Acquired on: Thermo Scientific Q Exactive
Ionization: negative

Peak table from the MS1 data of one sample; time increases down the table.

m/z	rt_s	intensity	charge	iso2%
120.987	68	4.9e4	-	-
94.951	69	6.3e4	-	-
91.030	71	6.8e4	-	-
114.066	72	3.8e4	-	-
114.936	74	5.2e4	-	-
94.951	74	5.7e4	-	-
136.016	77	5.6e4	-	-
130.040	78	6.0e4	-	-
91.030	78	4.4e4	-	-
136.016	78	5.5e4	-	-
95.010	78	5.1e4	-	-
130.135	78	5.1e4	-	-
121.072	78	4.8e4	-	-
91.030	80	4.7e4	-	-
114.936	83	6.2e4	-	-
136.016	85	5.8e4	-	-
120.987	87	6.0e4	-	-
114.936	90	5.7e4	-	-
121.072	90	5.6e4	-	-
130.135	90	5.2e4	-	-
130.040	90	4.5e4	-	-
91.030	92	4.7e4	-	-
128.045	99	1.0e5	-	-
165.078	99	4.0e4	-	-
118.918	99	4.1e4	-	-
121.073	104	4.7e4	-	-
130.135	104	3.8e4	-	-
235.954	111	2.2e5	-	-
736.138	111	4.0e4	1	-
666.060	112	1.1e5	1	-
489.278	114	1.7e5	1	-
433.141	114	7.6e4	1	-
244.908	115	5.1e4	-	-
246.905	116	4.8e4	-	-
239.997	116	1.2e5	-	-
217.976	116	8.5e4	-	-
265.148	117	4.1e5	-	-
293.179	117	1.3e5	1	-
218.979	117	1.2e5	-	-
473.283	117	1.1e5	1	-
200.986	117	9.9e4	-	-
215.997	117	8.0e4	-	-
187.007	117	2.4e5	-	-
309.174	117	6.9e4	-	-
91.030	117	5.4e4	-	-
145.051	118	4.1e4	-	-
120.987	119	4.5e4	-	-
315.137	120	3.7e5	1	-
212.002	120	7.6e4	-	-
158.987	120	4.9e4	-	-
283.111	121	7.3e4	-	-
230.997	121	7.2e4	-	-
229.959	121	5.5e4	-	-
121.073	121	3.8e4	-	-
230.013	123	1.6e5	1	-
188.002	123	5.9e4	-	-
243.992	124	1.2e5	-	-
217.018	126	7.6e4	-	-
216.034	126	6.6e4	-	-
259.969	126	5.4e4	-	-
239.013	128	1.1e5	-	-
203.002	128	8.5e4	-	-
207.139	129	3.7e4	-	-
279.160	130	5.7e4	-	-
255.088	130	5.2e4	-	-
126.953	130	1.9e5	-	-
239.129	130	5.1e4	-	-
497.167	131	1.1e5	1	-
207.012	131	5.5e4	-	-
249.078	131	4.2e4	-	-
241.072	132	7.1e4	2	-
84.951	133	4.4e4	-	-
236.953	134	3.7e4	-	-
82.954	134	1.2e5	-	-
769.503	134	8.4e4	1	-
194.906	135	2.3e5	-	-
367.358	135	1.4e5	1	-
365.343	135	7.0e4	1	-
353.343	135	4.5e4	-	-
160.914	135	4.5e4	-	-
171.012	135	4.0e4	-	-
339.327	136	9.8e4	1	-
325.311	136	4.4e4	-	-
337.311	137	4.5e4	-	-
297.280	137	1.1e5	1	-
331.264	137	4.7e4	-	-
204.008	137	4.3e4	-	-
329.249	138	1.4e5	1	-
168.067	138	1.2e5	-	-
309.280	138	9.9e4	-	-
295.609	138	4.0e4	-	-
150.056	139	1.5e5	-	-
305.249	139	1.4e5	1	-
200.986	139	8.1e4	-	-
357.938	139	6.4e4	-	-
95.010	139	4.0e4	-	-
343.285	139	3.1e5	1	8
379.252	139	9.4e4	-	-
567.536	139	9.4e4	1	-
307.264	139	7.2e4	1	-
343.899	139	4.6e4	-	-
122.061	139	4.4e4	-	-
124.984	139	4.2e4	-	-
329.270	140	6.1e4	-	-
451.151	140	5.9e4	-	-
243.899	140	5.5e4	-	-
112.972	140	5.0e4	-	-
365.267	140	4.1e4	-	-
134.895	140	1.9e5	-	-
339.927	140	1.3e5	-	-
915.599	140	1.1e5	1	-
267.233	140	9.8e4	-	-
851.771	140	4.1e4	-	-
283.113	141	4.2e5	1	-
539.504	141	1.3e5	1	-
138.056	141	9.2e4	-	-
511.473	141	8.5e4	1	-
122.025	141	6.0e4	-	-
302.221	141	5.3e4	-	-
975.619	141	4.7e4	-	-
337.236	141	4.0e4	-	-
421.876	141	3.7e4	-	-
315.254	142	4.1e5	1	8
182.046	142	3.2e5	1	-
177.997	142	8.4e4	-	-
277.217	142	7.2e4	-	-
221.987	142	5.1e4	-	-
248.093	142	4.1e4	-	-
253.218	142	4.5e5	1	-
447.134	142	2.4e5	1	-
287.612	142	1.2e5	-	-
107.050	142	1.2e5	-	-
256.366	142	8.9e4	-	-
351.221	142	8.6e4	-	-
187.097	142	7.8e4	-	-
301.238	142	4.9e4	-	-
173.082	142	4.5e4	-	-
239.202	142	4.4e4	-	-
529.462	143	1.5e5	1	-
773.588	143	7.9e4	1	-
679.317	143	5.7e4	-	-
288.619	143	7.2e4	2	-
122.025	143	6.6e4	-	-
275.046	144	1.6e5	-	-
277.181	144	8.0e4	-	-
657.559	144	6.3e4	-	-
126.936	144	4.2e4	-	-
301.217	144	2.4e5	-	-
599.489	144	1.6e5	1	-
251.013	144	1.4e5	-	-
214.108	144	1.4e5	-	-
697.292	144	9.2e4	-	-
101.981	144	5.3e4	-	-
651.521	144	4.6e4	-	-
675.521	144	4.2e4	-	-
154.015	145	2.4e5	-	-
149.024	145	1.9e5	-	-
585.329	145	8.4e4	1	-
313.239	145	5.0e4	-	-
225.186	145	4.6e4	-	-
278.001	145	3.9e4	-	-
293.176	146	2.9e5	1	-
655.422	146	2.8e5	-	-
701.558	146	8.9e4	1	47
95.010	146	4.9e4	-	-
220.147	146	4.6e4	-	-
171.056	146	4.2e4	-	-
233.155	146	3.6e5	-	-
683.584	146	8.2e4	1	-
296.617	146	8.0e4	2	-
81.046	146	4.3e4	-	-
236.105	146	4.3e4	-	-
715.443	146	4.2e4	-	-
143.991	147	8.1e4	-	-
253.124	147	6.8e4	-	-
295.228	147	6.9e4	-	-
305.024	148	8.2e4	-	-
234.158	148	5.4e4	-	-
167.037	149	5.5e4	-	-
118.918	149	3.8e4	-	-
106.041	150	3.7e5	-	-
269.212	150	3.5e5	1	-
188.952	150	2.0e5	-	-
221.082	150	2.0e5	-	-
164.035	150	2.0e5	-	-
190.949	150	1.6e5	-	-
120.045	150	8.4e4	-	-
110.025	150	6.6e4	-	-
91.030	150	5.6e4	-	-
210.932	150	5.5e4	-	-
193.014	150	4.3e4	-	-
119.976	150	3.9e4	-	-
149.009	150	3.8e5	-	-
443.248	150	3.3e5	-	-
299.259	150	2.3e5	1	-
396.348	150	2.3e5	1	-
365.118	150	1.8e5	-	-
428.112	150	1.1e5	-	-
166.040	150	1.0e5	-	-
265.181	150	9.2e4	-	-
698.287	150	9.1e4	-	-
221.155	150	8.4e4	-	-
196.025	150	7.7e4	-	-
383.208	150	6.8e4	-	-
339.327	150	6.0e4	-	-
99.926	150	5.3e4	-	-
250.003	150	5.1e4	-	-
344.174	150	4.8e4	-	-
291.197	150	3.8e4	-	-
314.078	151	2.7e5	-	-
113.024	151	2.5e5	-	-
91.022	151	2.0e5	-	-
436.245	151	1.9e5	-	-
242.176	151	1.7e5	-	-
373.045	151	1.3e5	-	-
99.009	151	1.2e5	-	-
343.171	151	1.1e5	-	-
656.425	151	1.1e5	-	-
132.045	151	1.1e5	-	-
133.992	151	1.0e5	-	-
395.244	151	9.9e4	-	-
641.573	151	8.6e4	-	-
100.934	151	7.1e4	-	-
95.952	151	6.2e4	-	-
706.636	151	6.1e4	-	-
407.223	151	6.1e4	-	-
422.303	151	5.8e4	-	-
225.062	151	5.6e4	-	-
248.093	151	5.4e4	-	-
311.296	152	4.2e5	1	-
473.384	152	3.5e5	1	-
487.363	152	2.8e5	-	-
420.250	152	2.8e5	-	-
297.047	152	2.3e5	-	-
498.274	152	2.0e5	-	-
254.882	152	1.6e5	-	-
215.119	152	1.6e5	-	-
539.252	152	1.5e5	-	-
267.090	152	1.2e5	-	-
283.115	152	1.2e5	-	-
284.083	152	1.1e5	3	-
299.026	152	1.1e5	-	-
181.009	152	9.2e4	-	-
100.985	152	8.3e4	-	-
255.197	152	8.1e4	-	-
447.063	152	7.9e4	-	-
215.015	152	7.8e4	-	-
402.295	152	7.8e4	-	-
115.004	152	6.8e4	-	-
110.958	152	3.7e5	-	-
467.244	152	3.4e5	1	-
179.035	152	3.1e5	-	-
404.302	152	3.1e5	-	-
457.226	152	2.5e5	-	-
501.416	152	2.2e5	-	-
211.134	152	1.7e5	-	-
585.510	152	1.1e5	-	-
529.447	152	1.1e5	-	-
410.222	153	4.1e5	-	-
421.227	153	3.4e5	-	-
792.574	153	2.2e5	-	-
269.249	153	2.1e5	-	-
613.541	153	1.8e5	-	-
415.306	153	1.6e5	-	-
775.631	153	1.3e5	-	-
431.337	153	2.8e5	-	-
240.059	153	2.7e5	-	-
147.012	153	2.3e5	-	-
237.150	153	1.9e5	-	-
421.309	153	1.5e5	-	-
791.553	153	1.2e5	-	-
104.458	153	5.6e4	-	-
144.975	153	4.6e4	-	-
182.825	154	3.4e5	-	-
224.028	154	2.1e5	-	-
180.827	154	1.8e5	-	-
156.991	154	1.6e5	-	-
127.004	154	1.5e5	-	-
137.987	154	1.2e5	-	-
672.138	154	7.1e4	-	-
218.896	154	6.1e4	-	-
353.200	154	4.6e4	-	-
102.064	154	3.9e4	-	-
401.291	154	4.3e5	-	-
694.568	154	4.0e5	-	-
454.171	154	4.0e5	1	109
373.261	154	3.8e5	-	-
715.610	154	3.4e5	1	-
100.737	154	3.3e5	-	-
372.275	154	2.7e5	-	-
400.306	154	2.5e5	-	-
722.599	154	1.9e5	-	-
459.333	154	1.8e5	-	-
256.105	154	4.4e4	-	-
429.195	155	3.7e5	-	-
361.064	155	2.6e5	-	-
184.823	155	1.5e5	-	-
100.869	155	7.7e4	-	-
311.223	155	6.7e4	-	-
94.083	155	6.3e4	-	-
253.145	155	6.0e4	-	-
100.856	155	5.3e4	-	-
666.536	155	4.3e5	-	-
164.035	155	2.7e5	-	-
271.228	155	2.3e5	-	-
377.282	155	2.1e5	-	-
158.127	155	2.1e5	-	-
496.239	155	1.6e5	-	-
289.102	155	1.4e5	-	-
334.095	155	1.1e5	-	-
165.894	156	3.5e5	-	-
376.271	156	3.2e5	1	-
412.197	156	3.2e5	-	-
390.382	156	5.8e4	-	-
397.280	156	5.8e4	-	-
95.976	156	5.7e4	-	-
156.103	156	4.7e4	-	-
292.138	156	4.2e4	-	-
214.108	157	4.0e5	-	-
192.049	157	3.9e5	-	-
371.281	157	2.2e5	-	-
119.947	157	1.4e5	-	-
453.204	157	1.3e5	-	-
97.450	157	1.3e5	-	-
134.025	157	1.2e5	-	-
395.284	157	1.1e5	-	-
373.279	157	1.1e5	-	-
140.986	157	6.4e4	-	-
223.134	157	5.7e4	-	-
77.934	157	4.0e4	-	-
163.896	157	3.2e5	-	-
659.546	157	2.8e5	1	-
413.018	157	1.8e5	-	-
78.896	157	1.8e5	-	-
340.203	157	1.2e5	-	-
225.025	157	1.1e5	-	-
396.087	157	1.0e5	-	-
368.247	158	4.0e5	-	-
413.197	158	2.3e5	-	-
333.229	158	2.0e5	-	-
449.173	158	1.8e5	-	-
512.268	158	1.3e5	-	-
487.400	158	1.3e5	-	-
443.223	158	1.3e5	-	-
92.050	158	1.2e5	-	-
451.206	158	1.1e5	-	-
407.256	158	1.1e5	-	-
201.103	158	1.0e5	-	-
283.192	158	5.1e4	-	-
361.479	158	5.0e4	-	-
279.164	158	4.3e4	-	-
100.934	158	1.5e5	-	-
279.124	158	1.4e5	-	-
347.244	158	1.3e5	-	-
451.306	158	1.0e5	-	-
422.230	158	9.4e4	-	-
487.173	158	8.5e4	-	-
298.943	159	3.4e5	-	-
257.240	159	3.2e5	-	-
470.243	159	3.0e5	-	-
511.220	159	2.2e5	-	-
403.270	159	2.2e5	-	-
373.046	159	1.4e5	-	-
181.009	159	1.4e5	-	-
405.313	159	9.8e4	-	-
203.083	159	9.5e4	-	-
138.056	159	9.4e4	-	-
100.986	159	8.6e4	-	-
215.010	159	8.6e4	-	-
510.224	159	8.3e4	-	-
349.202	159	8.3e4	-	-
168.030	159	7.4e4	-	-
163.076	159	4.1e5	-	-
145.087	159	1.5e5	-	-
461.348	159	1.3e5	-	-
132.045	159	1.3e5	-	-
489.171	159	1.2e5	-	-
176.072	159	8.5e4	-	-
224.056	159	8.5e4	-	-
122.023	159	8.1e4	-	-
151.061	159	7.7e4	-	-
493.353	159	7.3e4	-	-
396.347	159	7.1e4	-	-
202.051	160	3.9e5	-	-
159.064	160	3.0e5	-	-
98.025	160	1.8e5	-	-
255.104	160	1.8e5	-	-
208.935	160	1.5e5	-	-
132.082	160	1.2e5	-	-
373.296	160	1.2e5	-	-
137.024	160	1.1e5	-	-
228.205	160	1.0e5	-	-
127.040	160	1.0e5	-	-
266.078	160	9.9e4	-	-
117.056	160	9.7e4	-	-
78.896	160	8.0e4	-	-
309.174	160	7.6e4	-	-
215.015	160	6.7e4	-	-
92.975	160	6.3e4	-	-
436.244	160	5.5e4	-	-
